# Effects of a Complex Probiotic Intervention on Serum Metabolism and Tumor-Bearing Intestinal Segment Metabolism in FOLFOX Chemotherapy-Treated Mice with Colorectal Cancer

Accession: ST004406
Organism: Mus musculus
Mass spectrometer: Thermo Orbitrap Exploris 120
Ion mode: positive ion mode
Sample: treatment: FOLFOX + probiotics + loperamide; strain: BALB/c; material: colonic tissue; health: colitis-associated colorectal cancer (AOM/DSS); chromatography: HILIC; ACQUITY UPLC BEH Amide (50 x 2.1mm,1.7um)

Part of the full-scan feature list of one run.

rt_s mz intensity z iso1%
292 387.031 3.0e5 - -
292 191.077 2.3e5 - -
293 325.160 1.7e6 1 12
293 252.163 3.7e5 2 22
293 347.143 3.3e5 - -
293 380.227 3.0e5 - -
293 750.738 5.8e5 3 126
293 175.103 4.2e5 - -
293 784.419 2.5e5 - -
293 411.223 2.3e5 - -
294 185.116 9.0e5 2 13
294 272.172 5.3e5 - -
295 422.234 4.3e5 2 49
295 305.186 2.9e5 - -
295 738.426 2.6e5 2 50
295 514.292 6.6e5 2 49
295 353.195 2.6e5 - -
296 491.762 3.9e5 2 64
296 547.279 3.2e5 2 62
296 916.388 3.0e5 - -
296 916.500 2.4e5 3 102
297 522.264 7.8e5 3 76
297 110.071 6.8e5 - -
297 652.835 6.0e5 2 63
297 385.717 4.6e5 2 37
297 341.218 4.0e5 1 22
297 216.632 3.3e5 - -
297 916.277 2.9e5 3 88
297 379.708 2.5e5 - -
297 564.949 2.5e5 3 76
297 280.661 2.3e5 - -
297 410.233 2.2e5 2 30
297 276.169 2.2e5 - -
297 161.128 2.2e6 1 9
297 427.254 3.2e5 2 59
298 233.642 6.8e5 2 20
298 230.635 4.9e5 - -
298 416.244 3.7e5 2 37
298 144.102 2.2e5 - -
299 273.653 2.4e6 2 22
299 286.187 3.2e5 - -
299 273.180 2.4e5 - -
301 175.138 5.6e5 - -
301 298.187 4.1e5 - -
301 175.143 2.2e6 1 19
301 157.080 8.3e5 - -
301 193.132 2.3e5 - -
301 154.074 2.2e5 - -
301 149.023 2.2e5 - -
303 179.128 4.8e5 2 16
303 615.350 2.5e5 2 68
303 139.050 2.1e5 - -
303 208.156 2.9e5 - -
303 705.392 2.2e5 3 124
304 243.158 4.9e5 2 23
304 186.123 3.1e5 - -
305 294.682 6.1e5 2 28
305 259.176 2.6e5 2 23
306 151.061 3.9e5 - -
306 185.128 3.6e5 - -
306 330.201 2.2e5 2 37
307 251.166 9.3e5 2 19
307 152.071 4.5e5 - -
307 476.761 2.6e5 2 46
307 336.699 2.2e5 2 39
308 308.188 8.8e5 2 27
308 235.092 7.5e5 - -
308 104.070 5.8e5 - -
308 323.193 3.1e5 2 24
308 365.209 3.0e5 2 31
309 151.625 2.5e6 2 16
309 188.176 2.0e6 1 10
309 279.677 7.5e5 2 28
309 262.907 3.1e5 - -
309 226.180 3.1e5 1 15
309 288.253 2.7e5 1 20
309 122.081 9.3e5 - -
309 228.196 4.4e5 1 13
309 300.892 2.5e5 - -
309 123.055 2.3e5 - -
310 114.066 2.3e6 1 5
310 74.060 5.0e5 - -
310 126.055 2.9e5 - -
310 106.086 2.7e5 - -
311 179.118 4.4e5 1 11
311 616.177 4.1e5 - -
311 278.881 3.1e5 - -
311 165.102 2.5e5 - -
313 97.076 1.3e6 1 6
314 164.930 3.4e5 - -
314 236.899 2.1e5 - -
314 147.113 2.7e6 - -
314 142.948 6.8e5 - -
314 158.922 4.2e5 - -
315 220.925 3.8e5 - -
315 137.107 2.7e5 - -
315 165.138 2.6e5 - -
316 120.081 4.3e5 1 10
316 180.904 3.0e5 - -
316 177.138 2.4e5 - -
317 144.982 1.2e6 1 4
317 72.081 1.1e6 1 5
318 158.165 2.3e6 - -
319 89.107 5.9e5 1 5
319 146.165 4.2e5 1 8
326 130.159 9.8e5 1 8
342 74.096 2.3e6 - -
350 139.915 6.8e5 - -
